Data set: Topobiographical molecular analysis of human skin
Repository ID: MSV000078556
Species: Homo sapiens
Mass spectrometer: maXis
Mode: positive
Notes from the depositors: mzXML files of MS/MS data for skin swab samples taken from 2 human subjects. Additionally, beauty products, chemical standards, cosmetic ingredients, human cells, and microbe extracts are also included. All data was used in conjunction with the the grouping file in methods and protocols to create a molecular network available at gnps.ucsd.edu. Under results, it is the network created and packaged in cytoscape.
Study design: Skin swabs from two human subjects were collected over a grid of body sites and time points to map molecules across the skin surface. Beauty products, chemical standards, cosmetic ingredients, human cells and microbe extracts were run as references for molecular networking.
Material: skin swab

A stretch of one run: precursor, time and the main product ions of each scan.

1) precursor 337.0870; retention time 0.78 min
mz	rel. int.
121.098	83
133.104	83
138.023	79
140.911	100
155.041	79
157.081	71
181.944	92
203.023	96
239.089	83
250.938	83
255.018	79
255.996	83
265.078	88
274.917	96
291.110	83
297.019	83
335.193	71

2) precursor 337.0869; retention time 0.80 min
mz	rel. int.
137.058	96
149.071	82
157.030	86
195.058	68
253.110	68
255.078	89
262.781	75
283.903	100
288.170	68
325.970	75
335.221	93

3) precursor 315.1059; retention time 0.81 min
mz	rel. int.
105.032	37
106.036	6
149.058	100
150.058	9
155.031	7
177.090	25
178.092	5
226.001	6
241.137	7
273.035	6
273.091	7
274.986	6
297.166	6
300.262	5
312.986	6
313.165	7

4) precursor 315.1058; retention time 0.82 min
mz	rel. int.
105.032	27
106.034	6
141.017	5
149.057	100
150.059	20
177.090	20
178.092	5
227.076	5
254.101	7
263.078	5
277.190	5
281.009	6
283.153	5
292.095	7
313.163	10

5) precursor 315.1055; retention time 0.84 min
mz	rel. int.
105.031	54
106.033	9
123.075	6
129.971	6
147.184	6
149.001	6
149.057	100
150.060	22
157.087	6
158.967	6
163.041	6
177.090	17
179.062	7
211.064	6
231.051	6
276.032	8
280.225	7
313.161	8

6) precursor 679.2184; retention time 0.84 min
mz	rel. int.
163.071	5
164.078	4
181.001	4
204.948	4
215.020	5
305.956	5
312.107	5
337.101	68
338.105	18
356.981	4
365.132	100
366.136	37
393.184	5
450.811	4
454.945	5
466.561	5
529.100	5
578.997	4

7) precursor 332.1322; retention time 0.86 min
mz	rel. int.
105.031	15
106.036	4
149.058	100
150.060	14
225.040	3
266.903	3

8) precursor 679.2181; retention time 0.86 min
mz	rel. int.
97.066	4
243.089	5
337.102	65
338.105	15
339.907	4
365.133	100
366.137	32
367.139	8
407.127	5
626.292	4

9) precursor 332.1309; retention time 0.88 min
mz	rel. int.
105.032	17
149.057	100
150.061	12
155.098	3
240.061	4
313.151	4
313.239	4

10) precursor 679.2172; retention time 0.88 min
mz	rel. int.
105.031	5
198.113	4
337.103	42
338.104	14
339.097	3
365.132	100
366.136	20
367.139	4
367.184	4
460.871	5
491.096	3
527.030	4
537.387	4
575.429	3
635.049	3

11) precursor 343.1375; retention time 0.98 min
mz	rel. int.
105.032	23
106.039	3
163.073	100
164.077	16
242.058	3
247.079	4

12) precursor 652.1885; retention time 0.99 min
mz	rel. int.
224.012	4
313.088	4
337.103	100
338.106	23
339.107	17
366.133	4
430.298	4
457.514	4
497.071	4
502.052	4
515.578	4
517.186	4
555.198	4
573.523	5

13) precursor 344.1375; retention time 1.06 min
mz	rel. int.
105.032	57
106.034	14
157.093	5
163.073	100
164.076	12
165.081	5
209.991	5
211.096	5
213.103	5
248.077	5
257.073	5
258.039	7
265.010	5
267.010	6
329.115	4

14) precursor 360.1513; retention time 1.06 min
mz	rel. int.
79.992	4
105.032	33
106.033	4
155.107	4
163.073	100
164.077	16
165.078	3
255.262	3
261.108	4
262.991	4
263.081	4
293.136	3
301.107	4
305.059	3
342.077	3

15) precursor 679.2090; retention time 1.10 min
mz	rel. int.
172.039	5
199.046	7
217.071	7
261.098	5
278.021	5
296.940	8
337.100	92
338.102	19
365.133	100
366.140	43
367.145	4
475.475	6
493.054	5
613.446	5
637.160	5
652.050	5

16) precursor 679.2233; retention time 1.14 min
mz	rel. int.
105.031	5
229.940	7
268.087	6
319.932	5
337.102	48
338.106	15
344.925	7
350.974	5
365.133	100
366.135	52
367.139	13
398.179	5
399.982	5
410.150	5
514.892	5
532.971	6
545.287	5
575.090	5

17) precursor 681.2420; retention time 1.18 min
mz	rel. int.
183.045	4
197.012	6
209.108	5
272.962	4
320.957	5
332.217	4
337.101	96
338.103	16
359.981	4
365.133	100
366.138	26
367.143	7
368.206	4
395.081	5
454.046	5
527.943	5
531.077	5
594.533	5

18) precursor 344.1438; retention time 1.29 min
mz	rel. int.
105.032	52
106.036	8
127.037	5
137.060	5
163.073	100
164.075	16
167.066	7
249.033	6
277.895	5
283.021	5
285.046	5
303.835	5
305.153	6
329.129	5

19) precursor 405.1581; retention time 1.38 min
mz	rel. int.
108.995	7
127.008	8
149.054	7
163.071	10
173.051	8
181.048	11
196.061	8
199.063	21
199.107	7
217.071	20
244.061	8
245.067	100
245.109	8
246.071	13
263.079	42
264.069	9
341.160	14
359.171	33

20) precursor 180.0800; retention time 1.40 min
mz	rel. int.
95.974	8
105.993	10
116.932	12
118.940	9
127.008	10
132.053	8
134.957	9
136.932	11
137.020	9
141.956	29
142.022	10
143.103	49
144.113	9
146.926	9
159.967	13
168.067	9
171.081	100
178.089	17

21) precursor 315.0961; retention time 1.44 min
mz	rel. int.
105.032	28
106.033	7
121.065	4
143.102	5
148.962	5
149.058	100
150.061	13
167.069	5
177.089	8
178.091	6
213.129	4
228.922	4
229.018	6
256.977	4
264.020	5
313.160	10
313.197	10
313.222	5

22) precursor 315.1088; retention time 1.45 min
mz	rel. int.
98.950	5
105.032	35
106.032	8
118.041	5
136.087	5
144.058	5
149.058	100
150.062	21
151.061	4
156.010	5
177.087	20
183.099	6
227.085	6
295.199	5
313.160	16

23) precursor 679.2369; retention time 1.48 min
mz	rel. int.
105.031	4
197.012	4
214.950	4
227.055	4
337.101	55
338.105	17
362.691	4
364.723	6
365.133	100
366.135	26
367.137	8
379.074	4
432.048	5
505.001	4
505.144	4
619.226	4
629.555	4
633.161	5

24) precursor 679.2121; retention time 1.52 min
mz	rel. int.
105.033	6
163.074	6
196.917	5
261.108	6
337.043	7
337.102	59
338.106	17
339.110	6
363.904	7
365.133	100
366.136	28
367.145	6
449.069	7
513.746	7
525.047	5
556.463	6
568.496	6
619.043	6

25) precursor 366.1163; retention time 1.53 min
mz	rel. int.
105.031	100
134.883	40
154.914	43
183.095	40
197.006	43
206.997	51
232.103	45
243.074	55
243.104	74
275.029	68
293.040	45
314.948	45
328.214	45
329.176	43
333.933	40
334.093	40
341.911	43
349.184	45

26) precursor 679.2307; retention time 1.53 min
mz	rel. int.
195.019	6
227.927	5
232.946	5
337.104	43
338.107	15
362.967	5
365.133	100
365.271	3
366.137	18
367.146	9
403.964	5
413.147	5
517.136	5
578.562	5

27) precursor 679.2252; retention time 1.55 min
mz	rel. int.
151.039	6
183.096	5
267.264	5
273.012	5
315.082	5
319.076	5
321.057	5
332.953	5
337.102	66
338.095	7
365.133	100
366.136	26
367.139	6
451.233	5
479.481	5
517.050	5
548.938	5
617.140	5

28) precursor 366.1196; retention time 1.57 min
mz	rel. int.
149.020	68
188.893	71
203.046	68
238.063	68
243.094	100
244.098	79
245.065	61
246.068	82
297.022	96
306.112	68
308.102	75
329.119	79

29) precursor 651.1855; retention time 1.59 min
mz	rel. int.
269.055	7
327.069	6
337.102	100
338.106	34
339.107	11
340.109	5
393.019	5
397.053	6
457.063	5
479.006	5
516.092	6
550.957	6
559.064	6
559.506	6
595.236	5
597.581	6

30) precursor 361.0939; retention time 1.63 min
mz	rel. int.
105.032	38
119.085	5
125.023	6
140.042	10
151.093	6
155.068	10
163.043	7
163.073	100
164.077	22
178.025	6
183.101	6
199.056	6
215.055	6
278.081	7
291.039	6
301.100	6
321.106	7
341.073	6

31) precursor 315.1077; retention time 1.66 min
mz	rel. int.
97.062	5
105.032	52
148.989	6
149.058	100
149.193	4
150.061	13
177.090	16
183.074	5
203.145	4
313.162	6

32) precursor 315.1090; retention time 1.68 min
mz	rel. int.
105.031	38
106.035	10
141.088	6
149.058	100
150.061	10
151.059	6
177.088	18
179.032	5
187.023	7
193.050	5
195.044	7
200.983	5
233.031	6
242.040	6
273.880	5
295.055	5
312.666	6
313.159	4

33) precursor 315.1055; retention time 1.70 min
mz	rel. int.
105.032	42
106.032	7
125.099	9
137.062	5
149.058	100
150.062	5
177.089	15
178.095	7
194.081	6
197.084	5
241.069	5
247.004	6
292.062	5
293.003	5
295.212	5
299.037	7
313.162	15

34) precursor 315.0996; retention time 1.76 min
mz	rel. int.
105.032	33
106.036	5
106.066	5
107.052	5
132.088	4
137.169	6
148.984	4
149.057	100
150.061	27
167.071	6
177.088	3
205.977	6
278.008	5
295.192	4
313.158	10

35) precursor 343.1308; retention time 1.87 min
mz	rel. int.
105.032	41
106.034	5
123.042	6
163.005	5
163.073	100
164.076	36
165.078	5
177.093	6
181.105	5
183.093	6
186.113	7
205.037	5
211.004	5
261.015	5
301.055	5
323.090	5
327.069	5
341.261	4

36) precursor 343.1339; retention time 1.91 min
mz	rel. int.
99.997	5
105.032	74
106.036	5
118.918	5
126.947	5
150.985	5
163.073	100
164.077	19
188.997	6
226.052	5
247.004	5
249.055	5
252.035	5
259.101	6
265.120	6
283.026	5
301.041	6
333.004	5

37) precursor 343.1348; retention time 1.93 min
mz	rel. int.
105.031	37
106.035	17
111.077	8
123.041	5
126.911	5
147.075	5
163.073	100
164.076	8
165.085	5
173.086	6
180.090	6
191.104	6
212.094	6
227.013	6
230.990	6
279.096	7
290.124	6
326.308	5

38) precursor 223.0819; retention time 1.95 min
mz	rel. int.
95.011	62
105.032	81
115.073	45
123.042	49
123.115	47
131.082	49
141.102	49
141.961	91
143.027	53
146.096	57
149.052	47
161.106	100
161.130	55
192.090	64
197.126	98
205.085	74
209.059	57
220.031	53

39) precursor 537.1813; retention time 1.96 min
mz	rel. int.
127.039	8
176.963	8
185.872	6
224.093	6
225.105	19
228.077	6
279.984	6
298.150	6
313.081	6
335.183	6
337.101	100
338.105	18
358.161	6
365.131	12
423.131	7
503.104	7
509.182	6
534.243	6

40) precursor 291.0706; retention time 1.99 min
mz	rel. int.
105.029	4
111.041	10
115.053	5
119.047	10
123.042	66
124.045	6
139.038	100
140.040	7
147.041	19
163.035	4
165.053	22
166.057	8
167.057	4
169.049	7
207.063	18
208.073	5
249.076	9
273.069	6

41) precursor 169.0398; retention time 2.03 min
mz	rel. int.
95.081	6
109.027	20
110.030	6
111.005	12
112.010	6
113.094	7
125.017	7
125.060	6
126.028	26
129.023	7
132.974	8
141.052	100
142.058	13
147.046	12
149.963	7
151.073	13
152.106	8
167.067	13

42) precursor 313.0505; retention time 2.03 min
mz	rel. int.
105.032	29
106.035	6
113.102	6
149.058	100
150.061	12
150.078	6
151.037	6
177.088	9
203.142	5
214.082	6
215.023	6
237.042	6
250.029	7
271.257	6
275.009	6
285.063	6
295.110	6
311.251	9

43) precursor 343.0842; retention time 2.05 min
mz	rel. int.
105.031	38
106.035	11
107.040	4
109.025	4
136.983	4
163.073	100
164.078	15
165.060	5
177.053	4
181.048	39
187.069	4
190.945	5
202.089	6
242.854	5
270.158	4
282.090	5
309.171	5
325.163	4

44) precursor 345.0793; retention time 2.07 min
mz	rel. int.
95.046	6
99.084	6
105.032	56
106.033	6
109.027	7
123.041	8
153.049	6
161.056	6
163.073	100
164.078	11
181.048	15
193.046	19
223.051	7
259.047	7
279.090	6
317.093	10
327.083	20
329.160	9

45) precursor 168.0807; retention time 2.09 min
mz	rel. int.
109.065	7
111.007	4
117.089	20
121.050	4
125.985	4
126.030	6
131.104	10
132.062	9
138.030	4
139.081	4
141.052	10
147.035	4
148.074	5
149.116	100
150.071	4
150.118	4
151.125	4
166.029	4

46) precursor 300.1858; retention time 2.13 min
mz	rel. int.
94.041	12
122.034	13
123.046	10
133.084	50
137.058	100
154.074	9
177.091	23
177.111	27
195.115	10
196.097	10
205.017	9
221.137	12
239.152	13
241.077	10
257.244	16
273.111	11
283.174	34
284.175	11

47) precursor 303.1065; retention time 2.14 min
mz	rel. int.
94.040	5
122.034	10
137.057	100
138.061	14
225.091	3
241.084	3
273.109	9
274.111	4

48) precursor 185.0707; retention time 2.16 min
mz	rel. int.
97.968	6
109.027	5
110.031	5
111.041	6
123.002	4
123.078	9
125.058	36
127.035	3
139.039	7
142.057	3
143.991	4
153.053	100
154.061	47
155.063	4
160.071	4
165.092	6
169.047	6
170.054	18

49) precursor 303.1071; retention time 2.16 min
mz	rel. int.
94.041	10
122.034	20
137.058	100
138.061	17
141.069	4
144.010	4
149.058	6
150.058	4
152.060	6
161.056	4
169.064	8
181.063	5
198.071	4
211.053	4
214.085	3
231.102	4
273.108	17
274.113	5

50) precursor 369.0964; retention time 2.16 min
mz	rel. int.
140.044	47
151.046	47
170.058	55
172.112	53
185.084	47
186.082	77
208.120	47
223.091	53
229.036	51
239.052	51
267.095	53
282.130	47
302.184	47
313.179	55
355.090	47
366.133	100
367.141	98
367.355	49

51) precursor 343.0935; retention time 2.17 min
mz	rel. int.
105.031	35
106.034	13
111.042	6
163.073	100
164.078	13
170.058	6
181.046	15
185.079	12
209.085	6
245.057	6
251.086	7
279.179	6
288.096	6
301.176	7
321.096	6
328.185	6
341.122	6
341.193	6

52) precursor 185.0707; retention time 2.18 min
mz	rel. int.
95.010	5
110.034	7
111.041	5
125.058	23
126.061	4
139.037	5
141.092	4
153.052	100
154.060	39
155.065	7
170.055	8

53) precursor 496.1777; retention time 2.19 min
mz	rel. int.
110.034	7
125.058	12
153.051	21
154.060	16
170.055	7
185.079	100
186.080	7
251.094	7
263.088	5
281.102	10
283.118	5
299.124	6
311.108	9
317.121	9
337.098	5
347.132	18
348.131	5
493.154	7

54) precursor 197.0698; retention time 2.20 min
mz	rel. int.
96.080	6
105.032	6
107.045	6
108.019	15
110.033	6
125.057	40
139.001	5
140.045	5
145.052	6
149.057	7
149.093	6
151.037	100
151.073	9
152.040	14
179.069	64
180.072	10
181.082	9
195.096	6

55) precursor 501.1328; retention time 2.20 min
mz	rel. int.
209.043	61
215.063	59
234.092	61
241.045	49
285.158	88
287.280	56
298.102	56
305.098	54
327.113	59
337.123	56
350.088	59
357.120	61
385.093	51
409.651	59
430.125	51
448.118	59
473.877	54
498.171	100

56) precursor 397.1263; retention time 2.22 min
mz	rel. int.
106.034	89
133.084	81
150.985	78
167.068	74
180.098	89
191.049	74
196.123	70
235.081	78
253.012	89
265.032	70
274.163	81
278.094	78
284.091	81
299.054	74
328.109	89
341.125	100
368.148	74
395.129	78

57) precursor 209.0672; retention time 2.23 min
mz	rel. int.
108.016	24
111.042	33
113.094	29
118.046	24
119.050	27
121.026	29
125.988	27
131.082	25
149.059	100
151.070	25
155.105	25
174.056	25
178.059	35
181.085	34
191.027	35
194.056	63
195.099	29
207.097	46

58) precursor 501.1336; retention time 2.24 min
mz	rel. int.
125.058	30
153.053	31
154.059	29
155.065	21
182.067	14
185.075	29
192.076	15
227.094	16
272.011	23
293.704	14
313.161	40
315.096	15
351.098	15
366.065	16
379.108	17
475.133	19
498.150	100
499.144	43

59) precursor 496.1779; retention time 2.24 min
mz	rel. int.
115.038	9
125.058	18
133.048	9
153.051	26
154.060	10
170.056	8
182.056	11
185.078	100
186.082	10
194.058	8
197.078	9
209.078	27
227.089	22
281.099	25
299.109	16
311.107	7
317.123	16
347.137	8

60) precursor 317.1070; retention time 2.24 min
mz	rel. int.
105.033	16
149.057	54
151.036	19
167.068	24
179.032	19
182.054	26
185.079	18
194.055	99
195.060	19
197.078	100
209.078	96
221.077	16
223.092	19
227.089	46
235.093	19
251.089	35
263.088	51
281.102	45

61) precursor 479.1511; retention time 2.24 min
mz	rel. int.
133.047	14
153.051	11
167.068	12
178.061	20
182.055	14
185.079	52
194.056	20
197.078	24
209.078	100
210.085	11
227.089	91
251.089	28
263.088	16
281.100	69
282.103	13
299.109	25
311.111	29
317.120	11

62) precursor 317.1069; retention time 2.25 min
mz	rel. int.
105.032	8
149.057	71
150.060	11
167.067	11
182.054	10
185.077	17
194.055	55
195.061	13
197.079	54
209.079	100
210.083	18
221.079	9
223.095	7
227.089	47
251.088	27
263.089	55
264.094	10
281.099	41

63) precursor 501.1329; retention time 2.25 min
mz	rel. int.
98.975	13
153.054	30
154.061	38
185.080	32
186.080	19
208.025	13
223.058	13
227.082	23
271.054	16
292.108	14
306.081	14
317.115	13
406.119	21
433.148	15
453.121	18
498.145	100
498.597	16
499.149	22

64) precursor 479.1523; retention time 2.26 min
mz	rel. int.
133.048	19
166.062	14
167.068	16
178.061	23
179.033	20
182.055	25
185.078	63
194.054	36
197.079	31
209.079	65
221.078	12
227.089	73
251.090	28
263.088	21
281.100	100
299.112	27
311.109	25
317.118	22

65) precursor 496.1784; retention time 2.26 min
mz	rel. int.
97.027	10
125.060	9
127.041	6
133.046	21
153.053	23
154.062	10
155.064	8
185.079	100
186.081	13
194.058	9
203.128	8
209.078	19
210.082	9
227.089	45
281.100	22
299.109	10
311.113	10
317.119	21

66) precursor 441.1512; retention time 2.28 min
mz	rel. int.
162.065	78
184.068	70
185.019	78
213.062	100
219.171	74
244.060	82
264.153	70
268.080	89
269.068	70
274.973	70
280.114	89
291.083	70
293.010	93
293.068	74
330.353	96
342.172	74
353.037	74
358.131	93

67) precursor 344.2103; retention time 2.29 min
mz	rel. int.
105.031	46
106.036	6
133.085	50
136.965	4
137.055	4
163.073	65
164.077	20
172.112	4
177.111	22
178.110	7
185.076	12
202.984	4
239.015	4
239.145	12
264.098	4
283.173	6
327.200	100
328.202	32

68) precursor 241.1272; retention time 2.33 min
mz	rel. int.
101.055	60
105.035	94
109.058	66
114.945	71
123.082	66
132.955	66
141.015	63
146.060	66
151.051	63
155.973	60
179.070	74
203.114	74
204.107	63
205.079	63
208.037	60
217.012	63
227.070	63
239.085	100

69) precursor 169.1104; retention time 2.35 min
mz	rel. int.
94.063	7
99.039	7
108.076	7
111.082	9
112.008	8
112.077	12
113.965	8
118.063	9
119.039	8
124.108	15
128.108	9
129.055	10
142.060	8
147.066	8
152.105	100
153.093	8
153.107	9
153.138	9

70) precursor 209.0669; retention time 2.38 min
mz	rel. int.
93.069	33
97.062	33
99.041	32
105.035	34
109.060	33
113.073	36
121.064	34
123.077	59
126.106	43
134.056	38
145.064	32
149.056	84
184.060	39
188.033	37
189.129	62
193.080	36
207.098	100
207.136	54

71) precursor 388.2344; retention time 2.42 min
mz	rel. int.
133.084	29
134.088	4
177.111	22
178.114	6
195.117	3
209.152	3
221.136	15
239.146	4
251.047	3
265.163	4
283.175	8
327.198	9
371.225	100
372.227	18

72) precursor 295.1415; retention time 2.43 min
mz	rel. int.
99.023	8
101.039	3
103.021	13
133.083	5
145.065	28
146.071	8
147.046	35
148.050	7
189.092	100
190.093	19
191.071	4
191.090	5
235.100	5
277.145	17
278.143	7

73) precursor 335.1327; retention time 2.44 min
mz	rel. int.
149.058	65
150.061	77
317.134	100

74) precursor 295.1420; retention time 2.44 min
mz	rel. int.
101.040	8
103.017	8
105.015	6
117.058	7
119.013	11
145.067	32
146.069	8
147.045	29
149.042	9
165.960	6
177.110	8
187.004	7
189.092	100
190.094	27
191.088	9
235.133	6
277.144	19
278.147	9
